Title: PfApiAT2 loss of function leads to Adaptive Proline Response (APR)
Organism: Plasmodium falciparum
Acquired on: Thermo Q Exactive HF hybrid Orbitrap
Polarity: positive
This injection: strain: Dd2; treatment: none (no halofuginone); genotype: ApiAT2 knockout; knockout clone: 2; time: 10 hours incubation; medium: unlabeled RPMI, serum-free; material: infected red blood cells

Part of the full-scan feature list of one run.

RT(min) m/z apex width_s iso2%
14.46 758.098 2.8e5 2 -
14.46 688.454 3.6e5 2 -
14.46 186.213 3.2e5 4 -
14.47 688.592 3.9e5 2 -
14.47 721.477 3.3e5 4 -
14.47 798.156 2.6e5 8 -
14.47 797.368 4.0e5 1 -
14.50 721.094 3.1e5 1 -
14.50 797.420 2.7e5 4 -
14.50 757.449 6.1e5 2 -
14.51 757.149 6.4e5 2 -
14.51 186.213 4.0e5 6 -
14.51 214.079 3.8e5 23 -
14.52 720.617 2.8e5 3 -
14.52 798.262 2.6e5 2 -
14.52 722.428 2.4e5 2 -
14.53 798.208 3.0e5 2 -
14.54 798.421 2.8e5 3 -
14.55 796.947 6.3e5 3 -
14.56 757.449 6.3e5 1 -
14.58 721.524 2.5e5 2 -
14.58 688.592 2.5e5 2 -
14.58 758.398 2.7e5 3 -
14.58 756.599 2.6e5 2 -
14.58 186.213 4.1e5 10 -
14.59 757.350 4.6e5 2 -
14.59 796.894 2.5e5 3 -
14.63 799.471 2.6e5 1 -
14.63 721.333 3.1e5 9 -
14.63 758.347 2.9e5 2 -
14.63 688.637 2.5e5 3 -
14.65 118.086 8.3e5 21 -
14.65 757.250 4.5e5 4 -
14.66 721.191 3.1e5 4 -
14.68 797.367 3.4e5 4 -
14.70 796.893 2.5e5 2 -
14.71 757.400 3.2e5 1 -
14.71 797.314 2.8e5 3 -
14.71 772.551 2.7e5 3 -
14.72 757.300 3.1e5 2 -
14.72 797.214 2.9e5 3 -
14.73 118.086 7.8e5 3 -
14.73 797.158 4.2e5 2 -
14.74 796.999 4.3e5 2 -
14.74 757.400 4.6e5 2 -
14.75 118.086 7.7e5 2 -
14.75 757.200 3.7e5 6 -
14.75 757.249 4.1e5 2 -
14.76 72.081 3.5e5 24 -
14.76 772.401 2.5e5 2 -
14.76 129.139 1.0e6 21 -
14.76 186.213 4.3e5 8 -
14.77 721.381 3.9e5 2 -
14.77 236.071 2.5e5 82 -
14.79 735.669 2.7e5 2 -
14.79 72.081 4.0e5 2 -
14.81 186.213 4.4e5 6 -
14.81 757.299 3.4e5 4 -
14.81 72.081 4.2e5 4 -
14.82 797.368 2.4e5 3 -
14.83 118.086 8.6e5 2 -
14.84 797.264 3.9e5 1 -
14.84 735.765 2.4e5 5 -
14.85 131.162 5.7e5 29 -
14.85 721.333 3.7e5 2 -
14.85 797.211 2.4e5 2 -
14.87 757.449 3.0e5 2 -
14.87 186.213 5.1e5 8 -
14.88 757.249 3.7e5 2 -
14.88 757.499 2.6e5 2 -
14.89 118.086 9.4e5 4 -
14.89 757.099 5.7e5 1 -
14.89 796.948 2.9e5 3 -
14.89 721.286 2.5e5 5 -
14.90 797.211 3.1e5 2 -
14.91 125.986 9.7e5 11 -
14.91 72.081 3.9e5 3 -
14.91 721.239 4.2e5 5 -
14.93 72.081 4.3e5 2 -
14.93 187.218 2.9e5 2 -
14.93 797.001 3.7e5 1 -
14.94 215.088 2.7e5 2 -
14.95 118.086 1.0e6 3 -
14.95 186.213 5.0e5 8 -
14.95 75.100 2.7e5 41 -
14.95 757.350 2.9e5 2 -
14.95 757.400 2.9e5 1 -
14.95 187.218 2.7e5 3 -
14.96 797.208 2.4e5 3 -
14.97 757.450 3.1e5 3 -
14.98 757.198 3.2e5 2 -
14.99 797.051 3.0e5 2 -
14.99 721.428 2.7e5 3 -
15.00 125.986 9.5e5 3 -
15.00 118.086 9.5e5 3 -
15.00 72.081 4.9e5 4 -
15.00 757.400 4.4e5 2 -
15.01 797.262 2.5e5 2 -
15.02 721.333 2.4e5 4 -
15.02 757.250 4.1e5 2 -
